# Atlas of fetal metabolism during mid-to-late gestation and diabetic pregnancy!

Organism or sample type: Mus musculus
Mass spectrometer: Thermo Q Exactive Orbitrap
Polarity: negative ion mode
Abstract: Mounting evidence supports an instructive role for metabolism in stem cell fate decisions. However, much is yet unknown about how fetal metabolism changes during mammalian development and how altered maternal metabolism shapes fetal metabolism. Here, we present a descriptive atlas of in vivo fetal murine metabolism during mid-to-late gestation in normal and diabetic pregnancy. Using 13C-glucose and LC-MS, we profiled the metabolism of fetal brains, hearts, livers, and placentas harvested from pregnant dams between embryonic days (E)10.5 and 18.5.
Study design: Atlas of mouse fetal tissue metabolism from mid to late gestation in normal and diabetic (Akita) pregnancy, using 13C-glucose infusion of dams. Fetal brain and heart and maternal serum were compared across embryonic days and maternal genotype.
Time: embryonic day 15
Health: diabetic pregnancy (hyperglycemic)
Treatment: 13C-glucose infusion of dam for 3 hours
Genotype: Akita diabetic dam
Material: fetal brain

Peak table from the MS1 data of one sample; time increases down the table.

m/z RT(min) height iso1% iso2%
166.0598 0.43 2.1e4 - -
182.8953 0.83 1.2e5 - -
184.8913 0.83 3.7e4 - -
165.9978 0.95 3.1e4 - -
184.9326 1.06 3.8e4 - -
166.0298 1.06 2.9e4 - -
182.9949 1.06 2.6e4 - -
166.0770 1.23 3.0e4 - -
182.9561 1.29 9.8e4 - -
182.9365 1.34 1.3e5 - -
865.5002 1.39 2.4e5 50 -
806.4960 1.39 2.4e5 47 -
832.5117 1.39 2.1e5 - -
838.5606 1.39 1.8e5 - -
760.5142 1.39 1.8e5 - -
808.5093 1.39 1.3e5 - -
182.9900 1.39 1.2e5 - -
416.7595 1.39 9.6e4 - -
819.5171 1.39 8.3e4 - -
841.5013 1.39 8.0e4 - -
92.7269 1.39 7.4e4 - -
184.9877 1.39 4.8e4 - -
722.5117 1.44 2.3e5 53 -
470.2556 1.44 2.2e5 35 -
772.5266 1.44 1.9e5 66 -
283.1392 1.44 1.8e5 - -
121.3210 1.44 1.6e5 - -
789.5220 1.44 1.2e5 - -
774.5417 1.44 1.2e5 - -
367.3570 1.44 1.1e5 - -
564.3426 1.44 7.6e4 - -
485.1389 1.44 7.5e4 - -
716.5220 1.44 7.2e4 - -
359.1444 1.44 6.4e4 - -
395.3883 1.44 5.9e4 - -
121.5719 1.44 4.6e4 - -
136.8215 1.44 4.2e4 - -
485.0062 1.48 2.3e5 - -
892.5686 1.48 2.3e5 67 -
255.1267 1.48 2.1e5 - -
864.5376 1.48 2.1e5 63 -
227.1649 1.48 2.0e5 - -
894.5832 1.48 2.0e5 53 -
331.2635 1.48 2.0e5 - -
637.3051 1.48 1.6e5 43 -
311.2948 1.48 1.6e5 - -
335.1517 1.48 1.5e5 - -
469.2483 1.48 1.5e5 - -
265.1474 1.48 1.4e5 - -
313.0779 1.48 1.3e5 - -
329.2487 1.48 1.1e5 - -
90.9517 1.48 9.3e4 - -
838.5223 1.48 9.1e4 - -
547.6207 1.48 8.8e4 - -
750.5392 1.48 8.7e4 - -
297.2791 1.48 8.5e4 - -
293.1769 1.48 8.1e4 - -
890.5544 1.48 7.6e4 - -
183.0098 1.48 5.5e4 - -
714.5061 1.48 5.3e4 - -
87.8372 1.48 5.1e4 - -
671.4579 1.48 4.6e4 - -
91.2867 1.48 4.5e4 - -
91.0634 1.48 4.0e4 - -
96.5093 1.48 3.8e4 - -
227.1081 1.53 2.6e5 - -
279.2327 1.53 2.5e5 - -
88.0613 1.53 2.3e5 - -
738.4916 1.53 2.3e5 - -
788.5087 1.53 2.2e5 - -
814.5215 1.53 2.2e5 56 -
280.2936 1.53 2.1e5 - -
485.1566 1.53 2.0e5 34 -
310.3110 1.53 1.7e5 35 -
305.2477 1.53 1.3e5 - -
267.0918 1.53 1.3e5 - -
336.3266 1.53 1.3e5 - -
368.2618 1.53 1.2e5 - -
88.1728 1.53 1.0e5 - -
270.2072 1.53 9.8e4 - -
295.1225 1.53 9.8e4 - -
342.2466 1.53 9.7e4 - -
483.2733 1.53 8.4e4 - -
421.2247 1.53 7.3e4 - -
70.8159 1.53 6.7e4 - -
269.0893 1.53 6.5e4 - -
267.2322 1.53 6.4e4 - -
776.5468 1.53 6.2e4 - -
88.0597 1.53 5.7e4 - -
212.1772 1.53 5.6e4 - -
362.2362 1.53 5.5e4 - -
285.2222 1.53 5.4e4 - -
185.0267 1.53 4.8e4 - -
800.5648 1.53 4.5e4 - -
248.0794 1.58 2.2e5 - -
298.2378 1.58 2.2e5 - -
384.3108 1.58 2.0e5 22 -
283.3904 1.58 2.0e5 - -
276.2328 1.58 2.0e5 - -
280.2384 1.58 1.7e5 20 -
401.2896 1.58 1.7e5 - -
271.2271 1.58 1.5e5 - -
299.2584 1.58 1.5e5 - -
283.2082 1.58 1.5e5 - -
555.2713 1.58 1.4e5 - -
186.1123 1.58 1.4e5 - -
91.1759 1.58 1.3e5 - -
244.1368 1.58 1.2e5 - -
278.3716 1.58 1.1e5 - -
182.9342 1.58 1.1e5 - -
322.2379 1.58 9.7e4 - -
255.1766 1.58 9.2e4 - -
291.1233 1.58 8.7e4 - -
278.1224 1.58 8.5e4 - -
339.3257 1.58 7.3e4 - -
90.9520 1.58 6.9e4 - -
70.3168 1.58 6.9e4 - -
239.2006 1.58 6.6e4 - -
91.2874 1.58 6.5e4 - -
341.1782 1.58 5.9e4 - -
294.2797 1.58 5.9e4 - -
341.2688 1.58 5.4e4 - -
84.9465 1.58 4.9e4 - -
373.1685 1.58 4.6e4 - -
85.1704 1.58 4.3e4 - -
329.2686 1.63 2.5e5 - -
227.2124 1.63 2.4e5 - -
294.2427 1.63 2.4e5 - -
239.0590 1.63 2.4e5 - -
326.2689 1.63 2.0e5 - -
385.1648 1.63 2.0e5 - -
255.2464 1.63 1.9e5 - -
269.1390 1.63 1.7e5 - -
400.3057 1.63 1.5e5 - -
524.2978 1.63 1.4e5 - -
356.2796 1.63 1.0e5 - -
182.9712 1.63 1.0e5 - -
403.1882 1.63 1.0e5 - -
249.1852 1.63 9.6e4 - -
213.1484 1.63 9.3e4 - -
313.2376 1.63 9.0e4 - -
255.2059 1.63 7.9e4 - -
804.5748 1.63 7.2e4 - -
344.2800 1.63 7.0e4 - -
252.2325 1.63 7.0e4 - -
801.5717 1.63 5.7e4 - -
254.2024 1.63 5.3e4 - -
259.2452 1.63 5.2e4 - -
280.3260 1.68 2.2e5 - -
500.2766 1.68 2.2e5 27 -
355.1672 1.68 2.0e5 - -
265.1072 1.68 2.0e5 - -
401.1593 1.68 1.7e5 - -
115.0021 1.68 1.4e5 - -
308.2228 1.68 1.3e5 - -
599.3187 1.68 1.3e5 - -
278.2979 1.68 1.2e5 - -
211.1328 1.68 1.2e5 - -
619.2873 1.68 9.5e4 - -
341.2798 1.68 9.4e4 - -
896.5962 1.68 9.2e4 - -
267.1152 1.68 7.0e4 - -
301.2009 1.68 6.6e4 - -
197.1534 1.68 6.2e4 - -
778.5588 1.68 5.3e4 - -
323.2693 1.68 5.1e4 - -
244.1182 1.68 5.1e4 - -
85.1705 1.68 4.2e4 - -
198.1852 1.73 2.4e5 - -
280.2984 1.73 1.7e5 - -
436.2817 1.73 1.7e5 - -
155.1063 1.73 1.6e5 - -
409.2347 1.73 1.5e5 - -
326.2331 1.73 1.1e5 - -
604.3235 1.73 9.5e4 - -
540.3288 1.73 7.5e4 - -
464.3132 1.73 7.1e4 - -
254.3559 1.73 6.7e4 - -
199.1329 1.73 6.6e4 - -
763.5583 1.73 6.5e4 - -
799.5609 1.73 6.4e4 - -
210.1487 1.73 5.6e4 - -
268.2636 1.73 4.6e4 - -
437.2660 1.73 4.0e4 - -
280.3825 1.78 2.1e5 - -
478.2922 1.78 1.6e5 - -
343.1901 1.78 1.3e5 - -
580.3239 1.78 1.2e5 28 -
185.1170 1.78 8.6e4 - -
255.1916 1.78 8.5e4 - -
141.0907 1.78 8.5e4 - -
149.1063 1.78 7.1e4 - -
462.2981 1.78 7.1e4 - -
241.1436 1.78 4.6e4 - -
435.2503 1.78 4.1e4 - -
182.9460 1.78 3.8e4 - -
148.9511 1.83 2.6e5 - -
554.3077 1.83 1.6e5 34 -
171.1014 1.83 1.5e5 - -
465.1431 1.83 1.4e5 - -
242.1755 1.83 1.4e5 - -
182.8956 1.83 1.2e5 - -
285.2061 1.83 8.1e4 - -
257.1389 1.83 7.9e4 - -
243.1705 1.83 6.7e4 - -
184.9321 1.83 4.8e4 - -
184.8919 1.83 3.5e4 - -
528.2919 1.87 1.6e5 - -
170.1173 1.87 1.4e5 - -
280.3321 1.87 1.0e5 - -
720.8949 1.87 6.2e4 126 -
227.1758 1.92 2.7e5 - -
188.0376 1.92 2.1e5 - -
182.9910 1.92 1.1e5 - -
173.1171 1.92 1.0e5 - -
345.2060 1.92 8.5e4 - -
917.4751 1.92 7.4e4 114 -
187.1326 1.92 7.3e4 - -
313.1185 1.92 6.4e4 - -
145.1219 1.92 6.2e4 - -
127.0750 1.92 5.8e4 - -
213.1122 1.92 5.5e4 - -
155.0700 1.92 4.3e4 - -
157.0856 1.97 1.8e5 - -
183.1014 1.97 1.7e5 - -
238.1268 1.97 1.6e5 - -
903.4607 1.97 1.1e5 77 -
201.1120 1.97 1.0e5 - -
199.0965 1.97 8.8e4 - -
218.0482 1.97 8.7e4 - -
189.1120 1.97 7.1e4 - -
185.0806 1.97 6.9e4 - -
178.0497 1.97 6.6e4 - -
216.0865 1.97 4.7e4 - -
175.0963 1.97 4.1e4 - -
243.1229 1.97 3.9e4 - -
182.9509 1.97 3.4e4 - -
206.0812 2.02 2.6e5 - -
239.1021 2.02 1.9e5 - -
145.0492 2.02 1.9e5 - -
159.0649 2.02 1.3e5 - -
708.6811 2.02 1.3e5 - -
200.1280 2.02 1.2e5 - -
243.1594 2.02 1.1e5 - -
233.1021 2.02 1.1e5 - -
173.0806 2.02 1.0e5 - -
143.0699 2.02 9.2e4 - -
226.1075 2.02 8.8e4 - -
685.4333 2.02 7.8e4 - -
187.0963 2.02 5.9e4 - -
216.1229 2.02 5.8e4 - -
169.0859 2.02 5.7e4 - -
215.0914 2.02 5.4e4 - -
227.0916 2.02 3.4e4 - -
182.9290 2.02 2.8e4 - -
243.0865 2.02 2.8e4 - -
191.1017 2.08 8.5e4 - -
184.0602 2.08 7.5e4 - -
201.0756 2.08 5.2e4 - -
170.0810 2.08 3.9e4 - -
102.0626 2.08 3.7e4 - -
249.0874 2.08 3.5e4 - -
138.0182 2.08 3.1e4 - -
208.0274 2.08 2.9e4 - -
151.0386 2.08 2.8e4 - -
156.0653 2.13 4.9e4 - -
310.1290 2.13 4.3e4 - -
179.0103 2.18 1.1e5 - -
184.9667 2.18 5.0e4 - -
665.2996 2.18 2.8e4 - -
186.0758 2.18 1.7e4 - -
91.0206 2.23 1.3e5 - -
139.0056 2.23 4.0e4 - -
231.1341 2.23 3.5e4 - -
242.0063 2.23 3.0e4 - -
876.5200 2.23 2.7e4 - -
171.1126 2.23 2.4e4 - -
187.0598 2.23 2.3e4 - -
206.0213 2.23 2.3e4 - -
103.0750 2.23 2.1e4 - -
307.1656 2.23 1.7e4 - -
229.0709 2.23 1.6e4 - -
149.0263 2.29 6.6e4 - -
164.9538 2.29 1.9e4 - -
121.0236 2.34 1.3e5 - -
296.0813 2.34 1.1e5 14 -
121.0132 2.34 1.1e5 - -
121.0368 2.34 4.5e4 - -
103.9187 2.34 2.8e4 - -
275.1029 2.34 2.4e4 - -
167.0524 2.34 2.3e4 - -
232.1181 2.39 6.9e4 - -
106.9422 2.39 5.2e4 - -
77.0380 2.39 5.1e4 - -
127.0499 2.39 3.4e4 - -
361.0450 2.39 2.2e4 - -
93.0162 2.39 1.9e4 - -
226.9530 2.39 1.5e4 - -
120.9921 2.44 2.5e5 7 -
121.0629 2.44 1.9e5 11 -
188.9851 2.44 7.5e4 - -
121.0445 2.44 7.4e4 - -
184.8918 2.44 3.6e4 - -
184.9513 2.44 3.2e4 - -
277.0590 2.50 8.2e4 - -
146.0267 2.50 6.0e4 - -
411.1874 2.50 5.1e4 - -
132.8664 2.50 3.7e4 - -
257.0770 2.50 3.7e4 - -
132.9279 2.50 3.2e4 - -
279.0560 2.50 2.9e4 - -
121.0176 2.50 2.8e4 - -
285.0722 2.50 1.9e4 - -
154.9972 2.50 1.8e4 - -
262.1442 2.50 1.5e4 - -
121.0389 2.55 1.8e5 - -
237.0905 2.55 1.1e5 - -
304.0778 2.55 9.4e4 17 -
130.9297 2.55 6.7e4 - -
123.9006 2.55 6.7e4 - -
105.9345 2.55 4.7e4 - -
114.9349 2.55 3.9e4 - -
118.0576 2.55 3.9e4 - -
121.0347 2.55 3.7e4 - -
134.8636 2.55 2.4e4 - -
479.2131 2.55 2.0e4 - -
105.0542 2.55 2.0e4 - -
184.9684 2.55 2.0e4 - -
276.0540 2.55 1.8e4 - -
121.0421 2.60 1.4e5 - -
182.9560 2.60 9.2e4 - -
121.0200 2.60 4.8e4 - -
107.9327 2.60 1.5e4 - -
120.9936 2.66 1.3e5 - -
121.0150 2.66 8.2e4 - -
197.0217 2.66 4.9e4 - -
210.0066 2.66 2.4e4 - -
116.9330 2.66 1.9e4 - -
126.0546 2.66 1.7e4 - -
277.1186 2.66 1.7e4 - -
178.0333 2.66 1.6e4 - -
436.1019 2.66 1.6e4 - -
174.0218 2.66 1.4e4 - -
87.0437 2.71 2.4e5 - -
170.9956 2.71 2.2e5 - -
151.0499 2.71 1.6e5 - -
187.1075 2.71 3.3e4 - -
343.0623 2.71 2.8e4 - -
138.0546 2.71 2.4e4 - -
278.1136 2.71 1.9e4 - -
208.9336 2.71 1.8e4 - -
121.0134 2.76 1.2e5 - -
122.9661 2.76 7.3e4 - -
144.0651 2.76 5.0e4 - -
188.9382 2.76 4.0e4 - -
242.9819 2.76 3.2e4 - -
290.0285 2.76 2.8e4 - -
154.9459 2.76 2.8e4 - -
199.0170 2.76 2.7e4 - -
140.9767 2.76 2.7e4 - -
312.0103 2.76 2.2e4 - -
204.9122 2.76 2.2e4 - -
137.0342 2.76 1.9e4 - -
266.0099 2.76 1.6e4 - -
144.0110 2.76 1.5e4 - -
177.0215 2.82 1.5e5 12 -
206.0455 2.82 1.1e5 - -
250.0358 2.82 9.9e4 - -
217.1183 2.82 9.2e4 - -
188.0552 2.82 7.5e4 13 -
184.9347 2.82 2.8e4 - -
173.9564 2.82 2.5e4 - -
151.0057 2.82 1.8e4 - -
355.0969 2.82 1.7e4 - -
138.9401 2.82 1.7e4 - -
258.1454 2.82 1.7e4 - -
228.0503 2.82 1.7e4 - -
228.9309 2.82 1.6e4 - -
235.9526 2.82 1.5e4 - -
209.0897 2.82 1.5e4 - -
411.0887 2.82 1.4e4 - -
113.0342 2.87 9.1e4 - -
99.0073 2.87 3.1e4 - -
210.0433 2.87 1.9e4 - -
206.9488 2.87 1.6e4 - -
183.0297 2.92 1.0e5 - -
194.9047 2.92 6.5e4 - -
192.0323 2.92 5.3e4 - -
195.0425 2.92 1.6e4 - -
229.1437 2.92 1.5e4 - -
162.0217 2.97 1.5e5 11 21
217.0027 2.97 1.5e5 - -
133.9903 2.97 4.5e4 - -
460.1925 2.97 2.7e4 - -
152.0450 2.97 2.6e4 - -
164.9851 2.97 2.4e4 - -
284.0881 2.97 2.1e4 - -
138.9861 2.97 2.0e4 - -
119.0699 2.97 1.8e4 - -
137.9852 2.97 1.4e4 - -
